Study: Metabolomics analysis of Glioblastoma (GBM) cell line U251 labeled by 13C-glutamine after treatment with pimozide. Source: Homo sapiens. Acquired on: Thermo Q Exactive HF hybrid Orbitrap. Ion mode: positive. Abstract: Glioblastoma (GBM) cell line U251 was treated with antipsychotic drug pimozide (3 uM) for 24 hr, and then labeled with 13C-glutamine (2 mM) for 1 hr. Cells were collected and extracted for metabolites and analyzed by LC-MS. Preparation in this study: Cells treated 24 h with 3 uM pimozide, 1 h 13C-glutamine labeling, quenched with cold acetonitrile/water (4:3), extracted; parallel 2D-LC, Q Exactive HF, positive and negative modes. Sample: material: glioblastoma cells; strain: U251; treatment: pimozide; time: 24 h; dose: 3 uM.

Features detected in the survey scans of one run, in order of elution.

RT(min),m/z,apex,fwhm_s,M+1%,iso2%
4.54,810.595,5.3e5,4,48,-
4.54,84.081,4.0e5,15,-,-
4.54,62.032,1.7e5,4,-,-
4.55,806.562,1.8e5,2,-,-
4.55,243.206,1.7e5,2,-,-
4.56,88.112,1.1e6,19,-,-
4.56,247.166,1.7e5,2,-,-
4.56,808.579,6.1e5,6,51,-
4.56,812.609,2.9e5,4,28,-
4.56,98.512,2.5e5,5,-,-
4.57,744.586,2.2e5,1,-,-
4.57,747.605,1.9e5,3,-,-
4.57,300.201,1.7e5,1,-,-
4.58,132.065,2.6e5,3,-,-
4.59,114.055,2.2e5,3,-,-
4.60,756.548,7.1e5,3,45,-
4.60,324.201,2.5e5,15,-,-
4.60,716.555,1.9e5,3,63,-
4.60,784.579,1.0e6,4,54,-
4.60,782.563,8.0e5,4,57,-
4.60,718.573,4.9e5,3,56,-
4.60,426.233,3.3e5,15,-,-
4.60,780.546,2.9e5,3,61,-
4.60,774.593,2.7e5,1,45,-
4.60,396.222,2.0e5,14,-,-
4.60,484.274,1.9e5,13,-,-
4.60,398.237,2.4e5,15,-,-
4.60,135.003,1.8e5,2,-,-
4.60,772.576,4.7e5,2,44,-
4.60,746.568,4.3e5,2,51,-
4.60,754.530,3.3e5,3,-,-
4.60,410.237,3.3e5,15,-,-
4.60,472.274,2.6e5,6,-,-
4.60,728.518,2.5e5,1,-,-
4.60,220.081,2.3e5,7,-,-
4.60,528.301,2.0e5,6,-,-
4.60,408.222,1.8e5,13,-,-
4.61,86.096,1.3e6,23,-,-
4.61,720.586,2.0e5,3,54,-
4.61,156.065,2.4e5,4,-,-
4.62,746.558,3.7e5,2,-,-
4.63,354.211,2.5e5,15,-,-
4.63,124.087,6.3e5,23,-,-
4.63,203.048,2.0e5,4,-,-
4.64,488.270,4.6e5,9,-,-
4.64,706.534,1.4e6,2,40,12
4.64,704.518,5.2e5,3,48,-
4.64,509.198,2.6e5,4,-,-
4.65,366.211,1.9e5,14,-,-
4.65,168.063,5.3e5,4,-,-
4.65,146.081,4.7e5,6,-,-
4.65,128.070,4.4e5,5,-,-
4.65,505.228,1.9e5,5,-,-
4.66,500.270,3.2e5,8,-,-
4.66,493.229,2.8e5,6,-,-
4.66,100.075,3.5e5,8,-,-
4.66,111.044,2.5e5,7,-,-
4.66,285.130,1.8e5,7,-,-
4.67,246.152,4.2e5,4,14,-
4.68,345.151,3.6e5,37,17,-
4.68,271.115,2.7e5,9,-,-
4.68,120.102,1.9e5,13,-,-
4.70,305.097,2.4e5,13,-,-
4.70,546.313,1.9e5,5,-,-
4.71,576.324,2.0e5,2,-,-
4.71,125.071,8.0e5,6,-,-
4.71,625.301,2.4e5,2,27,-
4.72,583.235,2.0e5,1,-,-
4.72,676.449,1.9e5,2,36,-
4.72,567.261,5.1e5,1,25,-
4.72,352.196,4.5e5,15,-,-
4.72,579.261,2.8e5,1,25,-
4.72,562.305,1.4e6,2,27,7
4.72,574.305,8.4e5,2,-,-
4.72,620.347,3.4e5,2,26,-
4.72,632.347,3.1e5,2,36,-
4.72,650.436,2.9e5,1,36,-
4.72,699.336,2.5e5,2,32,-
4.72,157.086,1.9e5,11,-,-
4.73,491.251,2.1e5,1,-,-
4.73,132.065,4.0e5,2,-,-
4.73,322.185,2.1e5,15,-,-
4.73,692.363,1.8e5,2,-,-
4.73,123.080,1.0e6,43,-,-
4.73,97.065,9.5e5,8,7,-
4.73,648.341,8.5e5,1,30,-
4.73,694.382,6.3e5,1,30,12
4.73,99.044,5.5e5,6,-,-
4.73,169.086,5.1e5,110,-,-
4.73,111.080,5.0e5,11,-,-
4.73,650.356,4.5e5,1,25,20
4.73,706.382,4.4e5,1,34,-
4.73,414.232,4.1e5,14,32,-
4.73,183.101,4.0e5,58,-,-
4.73,113.059,3.9e5,6,-,-
4.73,101.059,3.6e5,14,-,-
4.73,139.075,3.3e5,9,-,-
4.73,641.296,3.2e5,1,-,-
4.73,597.267,2.9e5,1,33,-
4.73,594.330,2.7e5,1,-,-
